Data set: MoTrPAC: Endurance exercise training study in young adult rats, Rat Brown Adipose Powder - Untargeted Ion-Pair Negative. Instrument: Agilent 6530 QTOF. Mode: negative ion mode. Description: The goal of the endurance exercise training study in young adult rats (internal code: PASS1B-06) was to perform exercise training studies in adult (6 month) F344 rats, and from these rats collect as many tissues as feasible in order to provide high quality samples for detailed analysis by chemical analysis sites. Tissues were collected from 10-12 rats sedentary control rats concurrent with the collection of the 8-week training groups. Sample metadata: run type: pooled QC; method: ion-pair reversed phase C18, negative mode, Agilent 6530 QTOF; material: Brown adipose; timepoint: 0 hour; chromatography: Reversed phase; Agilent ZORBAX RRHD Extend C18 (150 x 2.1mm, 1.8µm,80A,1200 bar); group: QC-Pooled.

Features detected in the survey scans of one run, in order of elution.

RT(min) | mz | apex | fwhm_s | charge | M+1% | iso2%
8.55 | 1140.107 | 3.8e3 | 7 | 1 | 67 | 34
8.55 | 1073.154 | 3.8e3 | 7 | 2 | 74 | -
8.55 | 459.196 | 3.6e3 | 5 | - | - | -
8.55 | 666.108 | 3.3e3 | 6 | - | - | -
8.55 | 146.083 | 3.2e3 | 5 | - | - | -
8.55 | 888.633 | 3.2e3 | 6 | 2 | 62 | -
8.55 | 896.617 | 3.1e3 | 7 | - | - | -
8.55 | 61.698 | 3.0e3 | 4 | - | - | -
8.55 | 672.123 | 2.8e3 | 6 | - | - | -
8.55 | 1160.138 | 2.8e3 | 8 | 1 | 49 | -
8.55 | 663.134 | 2.7e3 | 5 | - | - | -
8.55 | 1162.091 | 2.6e3 | 8 | - | - | -
8.55 | 274.023 | 2.5e3 | 7 | - | - | -
8.55 | 1081.640 | 2.5e3 | 7 | 2 | 72 | -
8.55 | 729.112 | 2.5e3 | 8 | - | - | -
8.55 | 88.041 | 2.3e3 | 5 | - | - | -
8.55 | 956.193 | 2.3e3 | 5 | - | - | -
8.55 | 63.455 | 2.3e3 | 4 | - | - | -
8.55 | 899.623 | 2.3e3 | 8 | 2 | 91 | -
8.55 | 461.000 | 2.2e3 | 9 | - | - | -
8.57 | 432.037 | 1.1e4 | 11 | 1 | 26 | -
8.57 | 300.107 | 8.6e3 | 6 | - | - | -
8.57 | 672.168 | 8.1e3 | 6 | 1 | 25 | -
8.57 | 211.002 | 3.9e3 | 7 | - | - | -
8.57 | 1100.122 | 2.9e3 | 10 | - | - | -
8.57 | 316.074 | 2.9e3 | 7 | - | - | -
8.57 | 1080.138 | 2.8e3 | 8 | 1 | 103 | 63
8.57 | 376.093 | 2.3e3 | 7 | - | - | -
8.57 | 463.995 | 2.2e3 | 11 | - | - | -
8.58 | 813.074 | 4.4e3 | 10 | - | - | -
8.58 | 526.028 | 4.1e3 | 12 | - | - | -
8.58 | 815.026 | 3.5e3 | 10 | - | - | -
8.58 | 795.062 | 2.8e3 | 10 | - | - | -
8.58 | 530.961 | 2.7e3 | 12 | - | - | -
8.58 | 116.929 | 2.7e3 | 40 | - | - | -
8.58 | 499.988 | 2.2e3 | 11 | - | - | -
8.60 | 510.061 | 7.1e3 | 11 | 1 | 18 | -
8.60 | 513.036 | 5.8e3 | 14 | 1 | 16 | -
8.60 | 1163.103 | 5.2e3 | 10 | 1 | 43 | -
8.60 | 1169.122 | 4.9e3 | 10 | - | - | -
8.60 | 606.086 | 4.3e3 | 15 | 1 | 27 | -
8.60 | 879.040 | 3.3e3 | 11 | 1 | 24 | -
8.60 | 816.044 | 3.3e3 | 11 | - | - | -
8.60 | 453.015 | 2.5e3 | 13 | - | - | -
8.62 | 885.055 | 4.0e3 | 8 | 1 | 37 | -
8.62 | 1011.310 | 3.0e3 | 15 | 1 | 47 | -
8.62 | 132.923 | 2.6e3 | 26 | - | - | -
8.62 | 529.003 | 2.6e3 | 14 | - | - | -
8.63 | 516.011 | 9.8e3 | 18 | 1 | 16 | -
8.63 | 130.945 | 5.0e3 | 23 | - | - | -
8.65 | 600.989 | 3.6e3 | 15 | - | - | -
8.65 | 594.972 | 2.6e3 | 14 | - | - | -
8.67 | 299.007 | 3.9e3 | 25 | - | - | -
8.68 | 161.914 | 4.2e3 | 24 | - | - | -
8.73 | 786.198 | 4.6e3 | 6 | 1 | 31 | 22
8.77 | 219.978 | 3.7e3 | 27 | - | - | -
8.78 | 217.003 | 6.9e3 | 24 | - | - | -
8.80 | 379.049 | 2.4e3 | 6 | 1 | 22 | -
8.80 | 243.900 | 2.4e3 | 14 | - | - | -
8.82 | 225.927 | 4.1e3 | 18 | - | - | -
8.82 | 143.991 | 3.6e3 | 25 | - | - | -
8.83 | 381.009 | 2.8e3 | 22 | - | - | -
8.83 | 280.159 | 2.8e3 | 24 | - | - | -
8.90 | 222.952 | 2.8e3 | 24 | - | - | -
8.97 | 124.984 | 3.1e3 | 16 | - | - | -
8.98 | 141.017 | 3.2e3 | 25 | - | - | -
9.00 | 602.089 | 9.6e3 | 6 | 1 | 31 | 23
9.00 | 582.190 | 5.3e3 | 6 | 1 | 49 | -
9.00 | 956.180 | 3.3e3 | 5 | 1 | 41 | -
9.02 | 1002.173 | 2.2e3 | 10 | - | - | -
9.02 | 756.052 | 2.1e3 | 10 | - | - | -
9.03 | 980.189 | 5.9e3 | 10 | 1 | 54 | 35
9.03 | 940.200 | 5.2e3 | 4 | 1 | 44 | -
9.03 | 734.067 | 3.8e3 | 11 | - | - | -
9.03 | 740.087 | 3.1e3 | 10 | 1 | 36 | 26
9.03 | 657.108 | 2.7e3 | 11 | - | - | -
9.03 | 733.051 | 2.3e3 | 10 | - | - | -
9.05 | 1069.206 | 3.7e3 | 6 | 1 | 47 | 40
9.05 | 305.069 | 3.6e3 | 6 | 2 | 34 | -
9.05 | 457.053 | 3.0e3 | 7 | - | - | -
9.05 | 844.358 | 2.7e3 | 7 | 1 | 46 | -
9.07 | 711.070 | 1.0e4 | 8 | 1 | 44 | 27
9.07 | 667.065 | 5.7e3 | 8 | 1 | 43 | 52
9.07 | 652.171 | 5.0e3 | 7 | 1 | 22 | -
9.07 | 718.150 | 3.9e3 | 6 | 1 | 25 | 25
9.07 | 607.114 | 2.2e3 | 10 | - | - | -
9.08 | 412.103 | 2.3e3 | 6 | - | - | -
9.10 | 656.111 | 5.2e3 | 8 | - | - | -
9.10 | 671.076 | 2.5e3 | 10 | - | - | -
9.10 | 57.977 | 2.2e3 | 5 | - | - | -
9.12 | 795.180 | 1.1e4 | 6 | 1 | 37 | 22
9.12 | 779.217 | 4.8e3 | 7 | 1 | 33 | -
9.12 | 1166.274 | 4.8e3 | 5 | 1 | 51 | 39
9.13 | 395.088 | 5.6e3 | 6 | - | - | -
9.13 | 576.106 | 4.9e3 | 7 | - | - | -
9.13 | 1188.255 | 3.0e3 | 5 | 1 | 52 | 35
9.13 | 826.110 | 2.8e3 | 7 | 1 | 31 | -
9.13 | 716.176 | 2.8e3 | 5 | 1 | 25 | -
9.13 | 817.163 | 2.2e3 | 5 | 1 | 37 | -
9.17 | 146.966 | 1.2e4 | 5 | - | - | -
